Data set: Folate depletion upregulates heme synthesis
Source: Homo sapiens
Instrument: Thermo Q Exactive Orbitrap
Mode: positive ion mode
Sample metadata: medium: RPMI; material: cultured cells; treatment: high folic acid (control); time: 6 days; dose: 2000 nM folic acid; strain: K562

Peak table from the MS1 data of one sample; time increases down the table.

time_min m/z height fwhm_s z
1.90 221.066 1.4e6 9 -
1.90 330.337 1.4e6 21 -
1.90 228.196 1.3e6 21 -
1.90 303.071 1.2e6 9 -
1.90 494.325 1.1e6 17 -
1.90 210.076 1.0e6 11 -
1.90 123.081 8.7e5 15 -
1.90 379.171 8.3e5 11 -
1.90 510.356 7.8e5 15 -
1.90 370.113 5.5e5 13 -
1.90 466.330 4.8e5 13 -
1.90 232.154 4.5e5 9 -
1.90 331.002 3.6e5 15 -
1.90 308.134 2.7e5 9 -
1.94 290.087 1.7e6 39 -
1.94 314.087 1.4e6 32 -
1.94 418.098 1.2e6 13 -
1.94 111.081 9.6e5 9 -
1.94 319.066 9.1e5 9 -
1.94 113.060 8.8e5 9 -
1.94 438.298 8.5e5 13 -
1.94 262.165 7.9e5 9 -
1.94 402.103 7.3e5 17 -
1.94 153.091 7.2e5 9 -
1.94 271.129 7.2e5 15 -
1.94 161.045 6.5e5 9 -
1.94 259.045 6.4e5 9 -
1.94 359.145 5.4e5 13 -
1.94 347.145 4.6e5 11 -
1.94 362.145 3.2e5 9 -
1.97 482.361 1.6e6 19 -
1.97 133.050 1.5e6 11 -
1.97 360.093 1.4e6 13 -
1.97 234.134 1.4e6 11 -
1.97 405.150 1.1e6 13 -
1.97 270.097 9.1e5 11 -
1.97 346.113 8.8e5 26 -
1.97 350.145 8.8e5 13 -
1.97 326.087 8.4e5 15 -
1.97 353.098 8.1e5 21 -
1.97 445.145 7.6e5 11 -
1.97 435.125 7.3e5 9 -
1.97 498.346 6.9e5 17 -
1.97 328.103 6.6e5 30 -
1.97 296.076 6.3e5 15 -
1.97 564.359 5.3e5 9 -
1.97 339.082 5.1e5 17 -
1.97 407.166 5.0e5 11 -
1.97 378.140 4.9e5 9 -
1.97 354.082 4.6e5 13 -
1.97 287.076 4.2e5 11 -
1.97 211.181 4.1e5 13 -
2.01 315.071 1.7e6 11 -
2.01 328.114 1.7e6 9 -
2.01 342.082 1.5e6 11 -
2.01 219.050 1.3e6 11 -
2.01 239.066 1.3e6 15 -
2.01 338.145 1.1e6 11 -
2.01 297.072 1.1e6 11 -
2.01 360.129 1.1e6 11 -
2.01 303.119 1.1e6 13 -
2.01 283.045 1.1e6 15 -
2.01 310.113 8.7e5 13 -
2.01 323.145 8.4e5 17 -
2.01 191.055 7.9e5 9 -
2.01 257.066 7.4e5 9 -
2.01 468.309 7.3e5 15 -
2.01 116.034 7.2e5 9 -
2.01 302.305 7.1e5 19 -
2.01 372.092 7.0e5 28 -
2.01 240.087 6.2e5 17 -
2.01 454.293 5.4e5 19 -
2.01 324.071 5.1e5 13 -
2.01 413.119 5.0e5 13 -
2.01 335.145 4.6e5 11 -
2.01 334.150 4.6e5 11 -
2.01 392.119 4.5e5 9 -
2.01 260.113 4.3e5 15 -
2.01 335.107 4.0e5 9 -
2.01 346.077 3.6e5 9 -
2.05 425.177 1.7e6 11 -
2.05 159.029 1.4e6 9 -
2.05 347.108 1.4e6 11 -
2.05 356.098 1.4e6 21 -
2.05 380.119 8.9e5 9 -
2.05 361.124 8.4e5 41 -
2.05 408.151 7.6e5 15 -
2.05 327.082 7.3e5 9 -
2.05 476.307 7.1e5 9 -
2.05 375.140 7.1e5 15 -
2.05 345.129 6.9e5 34 -
2.05 268.103 6.8e5 11 -
2.05 329.098 6.0e5 30 -
2.05 359.108 5.9e5 11 -
2.05 308.097 5.8e5 12 -
2.05 341.098 5.6e5 64 -
2.05 373.124 5.2e5 24 -
2.05 450.322 4.6e5 9 -
2.05 75.100 4.5e5 30 -
2.05 338.087 4.2e5 9 -
2.05 322.113 3.8e5 11 -
2.08 271.093 1.4e6 69 -
2.08 339.140 1.1e6 9 -
2.08 194.045 1.1e6 11 -
2.08 286.056 1.1e6 17 -
2.08 394.135 9.9e5 17 -
2.08 284.076 8.3e5 32 -
2.08 226.035 6.5e5 9 -
2.08 268.081 5.5e5 21 -
2.12 153.018 1.6e6 9 -
2.12 237.060 1.4e6 9 -
2.12 141.018 1.2e6 9 -
2.12 154.050 1.1e6 17 -
2.12 169.013 9.9e5 15 -
2.12 330.082 9.2e5 30 -
2.12 300.290 8.2e5 28 -
2.12 173.045 7.7e5 11 -
2.12 185.045 6.3e5 11 -
2.12 113.023 6.3e5 11 -
2.12 354.140 6.1e5 9 -
2.12 211.108 6.0e5 15 -
2.12 261.108 5.3e5 15 -
2.15 252.048 1.7e6 9 -
2.15 197.008 1.6e6 9 -
2.15 151.050 1.4e6 13 -
2.15 357.129 1.4e6 24 -
2.15 216.050 1.3e6 15 -
2.15 188.092 1.1e6 39 -
2.15 88.039 9.5e5 9 -
2.15 253.082 9.3e5 21 -
2.15 132.066 8.2e5 11 -
2.15 251.066 8.2e5 15 -
2.15 275.087 8.0e5 13 -
2.15 241.034 6.4e5 11 -
2.15 235.071 5.0e5 9 -
2.15 124.087 4.4e5 32 -
2.19 300.071 1.7e6 28 -
2.19 263.124 1.5e6 9 -
2.19 231.064 1.4e6 11 -
2.19 146.045 9.8e5 6 -
2.19 273.061 9.3e5 13 -
2.19 231.050 8.6e5 9 -
2.19 180.029 7.9e5 13 -
2.19 287.124 7.4e5 11 -
2.19 265.082 7.2e5 17 -
2.19 374.145 7.2e5 9 -
2.19 269.113 6.7e5 15 -
2.19 217.071 6.1e5 11 -
2.19 391.135 5.8e5 28 -
2.19 430.098 5.4e5 11 -
2.19 245.066 5.1e5 15 -
2.19 291.119 4.8e5 9 -
2.22 288.071 1.7e6 24 -
2.22 362.072 1.7e6 9 -
2.22 334.113 1.6e6 11 -
2.22 227.103 1.5e6 15 -
2.22 180.102 1.5e6 9 -
2.22 182.081 1.5e6 9 -
2.22 291.071 1.4e6 11 -
2.22 333.129 1.4e6 21 -
2.22 287.087 1.3e6 13 -
2.22 276.108 1.3e6 21 -
2.22 289.056 1.3e6 9 -
2.22 301.103 1.3e6 26 -
2.22 178.071 1.2e6 26 -
2.22 407.130 1.2e6 9 -
2.22 165.066 1.2e6 11 -
2.22 197.045 1.1e6 11 -
2.22 168.066 1.1e6 21 -
2.22 363.140 1.0e6 13 -
2.22 315.119 9.9e5 13 -
2.22 255.097 9.5e5 24 -
2.22 241.119 9.5e5 13 -
2.22 327.119 9.4e5 13 -
2.22 313.103 9.4e5 26 -
2.22 199.024 8.8e5 9 -
2.22 297.108 8.4e5 26 -
2.22 297.072 8.2e5 11 -
2.22 245.077 7.9e5 13 -
2.22 380.119 7.6e5 11 -
2.22 311.087 7.2e5 28 -
2.22 254.077 6.7e5 15 -
2.22 299.087 6.6e5 30 -
2.22 297.060 6.5e5 9 -
2.22 281.077 6.5e5 39 -
2.22 293.077 6.4e5 9 -
2.22 271.045 6.1e5 9 -
2.22 255.061 6.1e5 17 -
2.22 304.066 5.8e5 9 -
2.22 243.061 5.7e5 15 -
2.22 374.108 5.7e5 9 -
2.22 383.108 5.4e5 11 -
2.22 138.055 5.2e5 9 -
2.22 323.087 4.9e5 9 -
2.22 247.093 4.7e5 9 -
2.22 367.114 4.3e5 9 -
2.26 211.072 1.7e6 32 -
2.26 256.045 1.5e6 11 -
2.26 259.093 1.4e6 21 -
2.26 352.087 1.4e6 11 -
2.26 378.103 1.4e6 17 -
2.26 353.117 1.4e6 6 -
2.26 213.051 1.3e6 11 -
2.26 343.113 1.1e6 21 -
2.26 335.061 1.0e6 9 -
2.26 269.077 1.0e6 34 -
2.26 192.160 9.7e5 9 -
2.26 90.055 9.6e5 6 -
2.26 126.055 9.5e5 13 -
2.26 241.082 9.5e5 39 -
2.26 295.092 9.5e5 30 -
2.26 285.108 9.4e5 32 -
2.26 123.055 9.0e5 9 -
2.26 355.114 8.9e5 17 -
2.26 196.024 8.7e5 6 -
2.26 315.082 8.3e5 9 -
2.26 117.055 8.2e5 11 -
2.26 319.114 7.3e5 54 -
2.26 121.003 7.1e5 9 -
2.26 323.124 7.0e5 11 -
2.26 230.102 6.8e5 11 -
2.26 324.108 6.7e5 9 -
2.26 317.098 6.7e5 28 -
2.26 157.050 6.1e5 9 -
2.26 306.082 5.7e5 13 -
2.26 308.098 5.6e5 6 -
2.26 305.098 5.4e5 9 -
2.26 140.034 5.4e5 9 -
2.26 267.098 5.3e5 36 -
2.26 346.077 4.7e5 28 -
2.26 294.118 4.6e5 11 -
2.30 258.097 1.7e6 26 -
2.30 115.039 1.6e6 11 -
2.30 217.082 1.3e6 13 -
2.30 153.030 8.7e5 9 -
2.30 310.092 8.3e5 9 -
2.30 158.081 7.7e5 17 -
2.30 171.040 6.8e5 9 -
2.30 308.087 5.6e5 10 -
2.30 302.124 5.5e5 21 -
2.30 296.134 4.6e5 13 -
2.30 152.034 4.1e5 36 -
2.33 322.077 8.6e5 24 -
2.33 351.140 5.0e5 19 -
2.33 255.014 4.5e5 13 -
2.33 198.087 3.4e5 11 -
2.37 225.040 1.4e6 24 -
2.37 183.040 1.0e6 17 -
2.37 195.077 9.8e5 21 -
2.37 195.040 8.4e5 13 -
2.37 244.118 7.3e5 13 -
2.37 240.181 6.6e5 11 -
2.37 170.081 5.7e5 17 -
2.37 213.059 4.5e5 19 -
2.40 174.076 1.6e6 39 -
2.40 114.092 1.3e6 13 -
2.40 212.092 1.2e6 17 -
2.40 145.050 1.0e6 11 -
2.40 127.039 5.7e5 15 -
2.40 307.114 4.5e5 11 -
2.40 270.108 3.3e5 15 -
2.44 148.077 1.7e6 13 -
2.44 117.063 1.6e6 13 -
2.44 166.050 1.1e6 39 -
2.44 121.076 9.4e5 13 -
2.44 205.071 8.9e5 13 -
2.44 153.066 8.5e5 15 -
2.44 240.087 8.3e5 19 -
2.44 222.088 6.0e5 17 -
2.44 96.044 5.6e5 9 -
2.44 210.040 5.2e5 30 -
2.44 214.035 4.8e5 17 -
2.44 247.093 3.2e5 47 -
2.44 228.123 2.9e5 13 -
2.44 240.108 2.9e5 9 -
2.47 149.071 6.9e5 11 -
2.47 160.076 6.9e5 11 -
2.47 313.067 6.3e5 24 -
2.47 370.134 5.0e5 11 -
2.47 175.071 4.9e5 15 -
2.47 312.119 4.8e5 13 -
2.47 348.129 4.8e5 17 -
2.47 268.139 4.5e5 17 -
2.47 408.114 4.4e5 11 -
2.47 221.053 4.2e5 9 -
2.47 272.295 4.2e5 39 -
2.47 194.045 4.1e5 13 -
2.47 141.102 4.0e5 9 -
2.47 282.082 4.0e5 17 -
2.47 285.061 3.9e5 17 -
2.47 329.051 3.7e5 9 -
2.47 314.051 3.4e5 13 -
2.47 252.098 3.3e5 13 -
2.47 172.024 3.2e5 11 -
2.47 128.071 3.0e5 9 -
2.47 308.135 2.9e5 11 -
2.51 172.061 1.7e6 34 -
2.51 169.134 1.1e6 15 -
2.51 316.066 7.2e5 26 -
2.51 212.067 6.2e5 13 -
2.51 345.166 5.3e5 13 -
2.51 282.118 4.4e5 15 -
2.51 95.061 4.0e5 17 -
2.51 139.123 3.9e5 9 -
2.51 182.093 3.7e5 19 -
2.51 208.072 3.5e5 17 -
2.51 326.145 3.5e5 9 -
2.51 374.108 2.9e5 9 -
2.51 705.585 2.7e5 13 -
2.51 308.087 2.1e5 6 -
2.55 222.040 1.6e6 15 -
2.55 138.092 1.5e6 13 -
2.55 244.264 1.5e6 32 -
2.55 272.124 1.4e6 24 -
2.55 218.103 6.8e5 45 -
2.55 263.087 5.1e5 15 -
2.55 207.077 4.6e5 15 -
2.55 183.113 3.8e5 9 -
2.55 346.113 3.7e5 21 -
2.55 257.066 3.6e5 13 -
2.55 138.055 2.8e5 9 -
2.55 247.129 2.6e5 9 -
2.58 231.044 1.5e6 19 -
2.58 231.050 1.4e6 19 -
2.58 273.072 1.3e6 32 -
2.58 76.039 9.8e5 21 -
2.58 299.038 8.4e5 17 -
2.58 294.119 7.8e5 13 -
2.58 203.066 6.6e5 24 -
2.58 271.045 5.9e5 15 -
2.58 199.024 5.2e5 17 -
2.58 294.082 4.2e5 30 -
2.58 138.019 3.7e5 9 -
2.58 366.103 3.2e5 21 -
2.58 158.154 2.9e5 9 -
2.58 309.072 2.7e5 15 -
2.58 313.055 2.6e5 9 -
2.62 127.046 1.2e6 13 -
2.62 260.113 9.5e5 19 -
2.62 394.135 7.0e5 17 -
2.62 127.054 6.9e5 11 -
2.62 229.999 6.1e5 11 -
2.62 291.071 6.0e5 17 -
2.62 127.057 3.9e5 9 -
2.62 243.061 3.8e5 32 -
2.62 169.050 3.4e5 9 -
2.62 267.061 3.3e5 13 -
2.65 128.047 1.2e6 13 -
2.65 312.093 1.0e6 19 -
2.65 129.055 7.3e5 11 -
2.65 75.100 5.5e5 32 -
2.65 178.098 5.0e5 13 -
2.65 129.066 4.1e5 11 -
2.65 229.155 3.9e5 36 -
2.65 199.181 3.2e5 17 -
2.69 185.045 1.0e6 19 -
2.69 340.124 8.8e5 28 -
2.69 168.123 5.5e5 11 -
2.69 245.006 4.6e5 17 -
2.69 282.108 4.0e5 19 -
2.69 176.071 2.8e5 17 -
2.69 130.159 2.1e5 13 -
2.72 133.050 1.7e6 19 -
2.72 373.124 1.5e6 19 -
2.72 173.045 1.1e6 15 -
2.72 113.023 1.1e6 15 -
2.72 328.066 1.0e6 19 -
2.72 251.016 1.0e6 17 -
2.72 129.018 9.1e5 19 -
2.72 279.119 7.4e5 32 -
2.72 140.071 6.8e5 34 -
2.72 187.024 6.6e5 15 -
2.72 91.054 6.4e5 21 -
2.72 291.009 6.1e5 17 -
2.72 318.130 4.8e5 26 -
2.72 285.001 4.7e5 15 -
2.72 159.077 4.5e5 11 -
2.72 285.072 4.2e5 17 -
2.72 121.040 3.6e5 9 -
2.72 157.050 3.2e5 13 -
2.72 317.048 3.1e5 15 -
2.72 282.060 2.9e5 17 -
2.72 277.200 2.8e5 11 -
2.72 430.098 2.5e5 13 -
2.76 191.055 1.6e6 11 -
2.76 210.076 1.5e6 13 -
2.76 146.045 1.3e6 11 -
2.76 246.061 1.2e6 30 -
2.76 217.107 8.7e5 26 -
2.76 130.086 8.3e5 15 -
2.76 297.072 7.6e5 19 -
2.76 166.014 7.0e5 13 -
2.76 311.145 5.4e5 15 -
2.76 196.024 4.9e5 15 -
2.76 181.025 4.1e5 13 -
2.76 119.034 3.6e5 19 -
2.76 249.135 3.6e5 13 -
2.76 136.062 2.8e5 9 -
2.76 205.082 2.8e5 9 -
2.76 406.099 2.8e5 9 -
